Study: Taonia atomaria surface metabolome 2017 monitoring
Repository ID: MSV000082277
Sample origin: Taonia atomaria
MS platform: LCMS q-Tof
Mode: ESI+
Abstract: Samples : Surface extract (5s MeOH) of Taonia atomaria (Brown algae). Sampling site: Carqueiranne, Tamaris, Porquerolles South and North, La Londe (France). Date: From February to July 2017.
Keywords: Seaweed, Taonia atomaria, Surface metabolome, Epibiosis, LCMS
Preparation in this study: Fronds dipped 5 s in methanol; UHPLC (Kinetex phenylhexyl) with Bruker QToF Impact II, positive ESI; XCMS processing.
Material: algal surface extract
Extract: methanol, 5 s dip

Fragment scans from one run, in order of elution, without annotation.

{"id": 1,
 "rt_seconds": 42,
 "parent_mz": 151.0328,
 "MZ": [68.981, 86.993, 87.993, 105.003, 106.014, 110.009, 114.988, 118.035, 123.014, 124.015, 125.011, 128.019, 129.020, 132.998, 133.998, 141.051, 146.029, 148.026],
 "y": [8, 45, 6, 34, 5, 43, 48, 17, 100, 9, 10, 37, 5, 36, 4, 7, 43, 6]}

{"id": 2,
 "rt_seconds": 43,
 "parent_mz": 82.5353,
 "MZ": [58.997, 59.998, 60.044, 69.025, 71.029, 72.028, 77.007, 78.032, 79.005, 80.034, 81.033],
 "y": [21, 3, 2, 5, 33, 2, 12, 20, 6, 100, 22]}

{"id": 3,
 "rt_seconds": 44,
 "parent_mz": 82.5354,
 "MZ": [58.997, 62.023, 69.027, 71.029, 72.028, 77.008, 78.032, 80.034, 81.033],
 "y": [9, 3, 4, 36, 6, 9, 7, 100, 15]}

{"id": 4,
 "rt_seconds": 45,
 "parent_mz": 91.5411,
 "MZ": [58.997, 62.023, 69.027, 71.029, 72.028, 77.008, 80.034, 81.033, 82.014, 89.040],
 "y": [5, 8, 2, 79, 4, 3, 100, 6, 10, 5]}

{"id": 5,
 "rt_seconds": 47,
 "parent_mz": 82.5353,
 "MZ": [58.997, 60.022, 60.995, 62.024, 69.026, 71.029, 72.028, 77.008, 78.033, 80.034, 81.034],
 "y": [14, 2, 2, 4, 9, 59, 8, 9, 4, 100, 19]}

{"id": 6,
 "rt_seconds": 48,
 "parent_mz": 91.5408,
 "MZ": [58.997, 62.023, 69.027, 71.029, 72.028, 77.008, 80.034, 81.033, 82.014, 83.038, 89.040],
 "y": [4, 9, 2, 79, 4, 3, 100, 6, 9, 2, 5]}

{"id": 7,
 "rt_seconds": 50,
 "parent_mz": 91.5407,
 "MZ": [58.997, 62.023, 71.029, 72.028, 77.009, 80.034, 81.034, 82.014, 83.038, 89.040],
 "y": [3, 4, 60, 3, 3, 100, 7, 8, 2, 8]}

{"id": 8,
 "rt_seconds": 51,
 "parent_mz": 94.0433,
 "MZ": [58.997, 62.024, 69.027, 71.029, 72.028, 77.008, 80.034, 81.033, 82.014, 83.038, 89.040, 92.043, 94.045],
 "y": [10, 5, 4, 60, 9, 9, 100, 14, 5, 7, 7, 2, 8]}

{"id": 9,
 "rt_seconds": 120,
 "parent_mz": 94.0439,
 "MZ": [58.998, 69.027, 71.029, 77.008, 77.039, 78.031, 80.034, 81.033, 82.015, 83.037, 87.043, 89.039, 90.048, 92.043, 94.045],
 "y": [4, 2, 28, 9, 2, 3, 100, 8, 2, 7, 6, 27, 2, 11, 18]}

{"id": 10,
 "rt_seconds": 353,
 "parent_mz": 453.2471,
 "MZ": [347.208, 362.232, 363.234, 389.255, 390.258, 391.261, 453.254],
 "y": [3, 18, 4, 100, 24, 3, 31]}

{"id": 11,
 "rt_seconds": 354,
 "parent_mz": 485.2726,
 "MZ": [182.129, 196.144, 266.222, 351.250, 394.258, 421.281, 422.283, 423.288],
 "y": [4, 3, 3, 3, 5, 100, 23, 3]}

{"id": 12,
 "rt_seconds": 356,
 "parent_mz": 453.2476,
 "MZ": [347.208, 362.231, 363.236, 389.255, 390.258, 391.261, 394.220, 453.252],
 "y": [2, 19, 4, 100, 24, 4, 3, 29]}

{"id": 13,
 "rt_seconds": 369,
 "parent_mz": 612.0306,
 "MZ": [60.081, 127.032, 185.098, 186.106, 346.973, 506.976, 507.984, 508.976, 509.978, 510.972, 522.971, 566.051, 567.054, 568.049, 569.052, 570.046, 571.049, 572.043],
 "y": [12, 47, 5, 4, 2, 28, 7, 35, 11, 11, 2, 55, 19, 100, 28, 29, 6, 3]}

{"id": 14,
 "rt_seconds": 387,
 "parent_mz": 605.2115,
 "MZ": [58.065, 124.112, 151.122, 183.095, 283.119, 309.135, 404.207, 436.234, 437.236, 448.178, 480.205, 481.209, 482.215, 493.238, 494.237, 525.263, 526.268, 527.268],
 "y": [3, 11, 4, 3, 3, 4, 8, 11, 5, 4, 63, 16, 2, 5, 4, 100, 31, 8]}

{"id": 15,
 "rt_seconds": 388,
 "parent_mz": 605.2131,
 "MZ": [89.060, 124.112, 172.112, 183.094, 309.134, 404.207, 405.209, 436.234, 437.235, 448.179, 480.206, 481.211, 482.209, 493.240, 525.230, 525.264, 526.266, 527.268],
 "y": [2, 9, 2, 3, 4, 7, 2, 10, 3, 7, 62, 12, 5, 6, 2, 100, 31, 10]}

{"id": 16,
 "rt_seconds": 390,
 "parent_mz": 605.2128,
 "MZ": [58.065, 124.112, 151.123, 183.094, 309.133, 404.209, 405.211, 436.234, 437.238, 448.178, 449.181, 480.206, 481.208, 482.206, 493.238, 525.263, 526.266, 527.266],
 "y": [4, 13, 3, 5, 3, 7, 3, 15, 5, 5, 3, 55, 14, 5, 7, 100, 29, 7]}

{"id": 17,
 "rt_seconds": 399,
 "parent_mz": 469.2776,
 "MZ": [60.056, 71.049, 81.070, 133.964, 157.098, 190.067, 203.183, 220.212, 227.220, 281.912, 306.225, 325.145, 343.226, 368.090, 385.196, 396.204, 397.322, 400.185],
 "y": [70, 68, 76, 65, 84, 70, 77, 77, 100, 65, 70, 68, 72, 66, 93, 72, 76, 66]}

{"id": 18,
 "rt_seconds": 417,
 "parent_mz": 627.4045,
 "MZ": [166.067, 463.259, 502.186, 503.189, 504.182, 515.211, 547.245, 548.248, 583.032, 609.403, 610.402, 625.393, 627.412],
 "y": [1, 1, 4, 1, 1, 1, 9, 4, 1, 4, 1, 1, 100]}

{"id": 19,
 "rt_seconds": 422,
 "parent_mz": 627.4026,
 "MZ": [168.112, 215.114, 258.022, 289.143, 302.106, 371.109, 390.296, 392.760, 413.288, 479.936, 502.184, 502.202, 542.962, 547.244, 566.933, 609.408, 625.401, 627.412],
 "y": [1, 1, 1, 1, 1, 1, 1, 1, 1, 1, 2, 1, 1, 3, 1, 3, 2, 100]}

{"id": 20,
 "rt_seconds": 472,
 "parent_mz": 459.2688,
 "MZ": [91.054, 121.013, 122.013, 137.009, 138.009, 153.003, 155.019, 171.014, 200.954, 263.129, 279.123, 281.138, 282.140, 297.134, 299.149, 300.151, 301.147, 315.144],
 "y": [8, 40, 7, 52, 7, 28, 13, 68, 8, 25, 15, 37, 11, 12, 100, 20, 8, 9]}

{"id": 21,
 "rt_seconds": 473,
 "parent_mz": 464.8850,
 "MZ": [147.044, 148.051, 160.052, 161.060, 162.063, 196.029, 200.955, 202.952, 203.957, 224.954, 226.953, 238.970, 240.968, 268.074, 269.081, 347.999, 349.997, 351.000],
 "y": [83, 31, 100, 51, 10, 36, 92, 93, 9, 21, 16, 18, 24, 18, 22, 58, 59, 10]}

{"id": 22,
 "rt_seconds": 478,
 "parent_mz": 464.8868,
 "MZ": [123.044, 147.044, 148.051, 160.052, 161.059, 196.029, 200.955, 202.952, 224.954, 226.953, 238.971, 240.969, 268.073, 269.080, 347.999, 349.003, 349.998, 351.001],
 "y": [11, 97, 11, 86, 43, 43, 100, 86, 20, 21, 29, 19, 12, 21, 64, 15, 62, 9]}

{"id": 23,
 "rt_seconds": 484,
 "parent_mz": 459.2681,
 "MZ": [121.013, 122.014, 137.008, 153.003, 155.019, 171.014, 172.014, 263.128, 264.131, 279.123, 281.138, 282.141, 297.134, 299.149, 300.151, 301.147, 315.145, 320.958],
 "y": [58, 6, 39, 27, 21, 68, 8, 15, 8, 11, 34, 6, 15, 100, 23, 10, 11, 6]}

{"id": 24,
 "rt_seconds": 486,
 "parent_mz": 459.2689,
 "MZ": [91.054, 121.013, 122.014, 137.008, 153.003, 155.019, 171.014, 263.128, 279.123, 281.138, 297.134, 299.150, 300.152, 301.147, 315.144, 318.960, 320.959, 459.275],
 "y": [6, 46, 7, 42, 21, 13, 64, 16, 13, 28, 12, 100, 24, 6, 9, 8, 9, 18]}

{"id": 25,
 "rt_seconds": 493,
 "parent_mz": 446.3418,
 "MZ": [136.052, 148.051, 150.068, 161.059, 162.068, 163.075, 175.108, 176.083, 202.953, 226.970, 228.968, 229.973, 236.150, 240.987, 242.984, 296.075, 366.029, 446.348],
 "y": [2, 2, 1, 2, 13, 3, 2, 5, 2, 5, 9, 2, 2, 6, 10, 3, 3, 100]}

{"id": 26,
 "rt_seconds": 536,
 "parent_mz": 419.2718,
 "MZ": [83.010, 84.018, 107.084, 182.093, 195.098, 199.095, 214.081, 249.147, 250.153, 267.156, 317.219, 319.190, 320.190, 387.251, 388.255, 389.257, 401.268, 419.278],
 "y": [6, 6, 4, 8, 4, 35, 6, 39, 6, 14, 4, 100, 21, 86, 24, 5, 12, 21]}

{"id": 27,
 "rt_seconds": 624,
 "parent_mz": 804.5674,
 "MZ": [144.102, 184.073, 502.352, 503.355, 520.363, 521.367, 788.605, 789.607, 804.578],
 "y": [1, 4, 3, 1, 2, 1, 1, 1, 100]}

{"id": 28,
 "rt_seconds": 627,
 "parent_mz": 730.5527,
 "MZ": [184.073, 428.336, 446.348, 502.353, 520.364, 730.562],
 "y": [1, 1, 1, 1, 1, 100]}

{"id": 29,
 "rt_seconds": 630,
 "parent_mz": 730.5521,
 "MZ": [184.073, 428.337, 446.348, 502.353, 520.363, 625.481, 727.599, 730.562],
 "y": [1, 1, 1, 1, 1, 1, 1, 100]}

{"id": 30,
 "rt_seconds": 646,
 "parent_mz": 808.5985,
 "MZ": [81.070, 184.073, 313.275, 504.369, 505.370, 522.380, 549.488, 550.491, 804.580, 805.581, 806.594, 808.609],
 "y": [1, 11, 1, 2, 1, 2, 1, 1, 1, 2, 12, 100]}

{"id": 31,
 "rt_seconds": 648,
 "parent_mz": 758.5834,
 "MZ": [184.073, 474.378, 502.353, 756.577, 758.594],
 "y": [6, 1, 1, 7, 100]}

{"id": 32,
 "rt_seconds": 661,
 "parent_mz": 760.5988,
 "MZ": [184.073, 185.076, 203.179, 439.284, 456.369, 474.379, 504.370, 522.378, 757.581, 758.593, 760.609],
 "y": [13, 1, 1, 1, 1, 1, 1, 1, 1, 16, 100]}

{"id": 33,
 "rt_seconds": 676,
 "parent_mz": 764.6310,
 "MZ": [95.085, 184.074, 285.243, 307.227, 309.242, 313.274, 335.257, 338.342, 393.298, 394.301, 427.357, 428.362, 482.384, 500.395, 760.611, 761.615, 762.626, 764.641],
 "y": [1, 2, 1, 1, 1, 1, 2, 2, 3, 1, 3, 1, 2, 1, 1, 1, 8, 100]}

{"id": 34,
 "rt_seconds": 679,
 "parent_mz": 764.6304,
 "MZ": [81.070, 184.073, 285.241, 307.225, 313.274, 335.257, 338.342, 425.342, 427.357, 428.359, 429.371, 482.384, 500.395, 761.613, 762.625, 764.641],
 "y": [1, 2, 1, 1, 1, 1, 1, 1, 1, 1, 1, 1, 2, 1, 4, 100]}

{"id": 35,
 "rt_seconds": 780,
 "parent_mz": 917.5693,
 "MZ": [59.049, 551.266, 552.270, 553.274, 579.260, 607.255, 638.273, 639.282, 640.285, 641.288, 830.572, 917.581],
 "y": [4, 100, 45, 9, 3, 4, 8, 56, 21, 4, 3, 17]}

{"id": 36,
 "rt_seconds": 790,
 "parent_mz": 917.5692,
 "MZ": [503.244, 551.265, 552.271, 553.275, 579.261, 580.264, 606.247, 607.255, 608.259, 621.271, 622.274, 638.274, 639.281, 640.285, 641.289, 885.554, 886.559, 917.581],
 "y": [4, 15, 11, 3, 20, 9, 3, 13, 7, 25, 10, 16, 100, 40, 7, 13, 8, 42]}

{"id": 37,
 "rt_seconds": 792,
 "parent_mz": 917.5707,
 "MZ": [503.243, 521.254, 551.265, 552.272, 579.260, 580.264, 606.248, 607.254, 608.258, 621.271, 622.274, 638.274, 639.281, 640.284, 641.287, 885.555, 886.558, 917.580],
 "y": [4, 4, 11, 10, 27, 11, 4, 18, 7, 12, 5, 13, 100, 42, 8, 16, 9, 44]}

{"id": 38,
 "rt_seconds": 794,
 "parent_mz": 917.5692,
 "MZ": [503.244, 521.255, 551.266, 552.273, 565.245, 579.261, 580.265, 607.256, 608.260, 621.271, 622.275, 638.275, 639.282, 640.285, 641.287, 885.555, 886.560, 917.581],
 "y": [4, 4, 6, 10, 4, 29, 12, 18, 7, 13, 4, 10, 100, 39, 7, 14, 9, 40]}

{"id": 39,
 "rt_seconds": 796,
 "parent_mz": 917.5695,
 "MZ": [503.244, 521.255, 551.267, 552.272, 565.246, 579.261, 580.264, 607.256, 608.259, 621.272, 622.274, 638.275, 639.282, 640.285, 641.288, 885.555, 886.558, 917.582],
 "y": [5, 4, 6, 10, 4, 30, 13, 20, 7, 12, 4, 10, 100, 38, 9, 16, 10, 40]}

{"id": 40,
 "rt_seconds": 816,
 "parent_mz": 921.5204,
 "MZ": [583.208, 593.196, 625.222, 626.225, 627.220, 628.224, 629.227, 639.282, 641.219, 642.225, 643.232, 644.234, 645.231, 646.234, 903.517],
 "y": [2, 3, 100, 40, 33, 9, 2, 3, 3, 10, 43, 17, 14, 6, 4]}

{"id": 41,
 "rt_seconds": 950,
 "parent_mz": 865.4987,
 "MZ": [239.237, 265.254, 313.274, 314.277, 339.290, 340.294, 539.288, 540.293, 577.520, 578.523, 579.269, 583.254, 603.533, 637.484, 638.489, 643.529, 863.498, 865.512],
 "y": [15, 15, 73, 23, 90, 20, 15, 8, 15, 8, 12, 11, 10, 17, 8, 13, 7, 100]}

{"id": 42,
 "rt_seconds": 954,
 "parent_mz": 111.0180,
 "MZ": [68.995, 72.937, 77.999, 81.938, 84.003, 87.004, 88.006, 90.949, 96.009, 97.010, 98.014, 99.013, 103.017, 105.014, 106.015, 108.019, 108.958, 109.022],
 "y": [5, 8, 15, 7, 6, 72, 3, 4, 100, 8, 10, 6, 5, 12, 7, 3, 5, 4]}

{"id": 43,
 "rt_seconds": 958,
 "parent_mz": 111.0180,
 "MZ": [72.938, 77.998, 81.937, 84.004, 87.004, 88.004, 94.013, 95.012, 96.009, 97.010, 97.933, 98.013, 99.013, 99.947, 103.016, 105.014, 106.014, 108.958],
 "y": [5, 19, 4, 3, 100, 7, 6, 6, 100, 3, 3, 7, 7, 4, 3, 13, 6, 8]}
